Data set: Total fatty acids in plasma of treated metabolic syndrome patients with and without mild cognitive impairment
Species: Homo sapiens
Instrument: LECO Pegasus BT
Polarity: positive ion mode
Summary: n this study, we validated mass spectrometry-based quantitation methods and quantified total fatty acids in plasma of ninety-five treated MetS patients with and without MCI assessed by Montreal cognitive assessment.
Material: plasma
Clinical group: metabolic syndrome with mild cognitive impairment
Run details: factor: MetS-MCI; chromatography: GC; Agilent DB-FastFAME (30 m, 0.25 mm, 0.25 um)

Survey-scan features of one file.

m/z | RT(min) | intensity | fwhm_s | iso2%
74.036 | 10.41 | 2.6e5 | 343 | -
87.044 | 10.41 | 1.9e5 | 410 | -
143.107 | 10.41 | 4.6e4 | 571 | -
55.054 | 10.41 | 4.2e4 | 146 | -
75.044 | 10.41 | 3.7e4 | 294 | -
69.070 | 10.41 | 3.3e4 | 481 | -
67.054 | 13.65 | 2.5e4 | 42 | -
81.070 | 13.65 | 2.3e4 | 190 | -
84.057 | 13.65 | 2.2e4 | 179 | -
98.073 | 13.65 | 2.1e4 | 179 | -
97.101 | 13.65 | 1.7e4 | 179 | -
95.085 | 13.65 | 1.6e4 | 179 | -
54.046 | 13.65 | 9.9e3 | 179 | -
70.078 | 13.65 | 8.4e3 | 179 | -
111.080 | 13.65 | 7.4e3 | 179 | -
111.117 | 13.65 | 5.9e3 | 179 | -
79.054 | 18.91 | 9.8e3 | 33 | -
55.054 | 20.49 | 4.1e2 | 42 | -
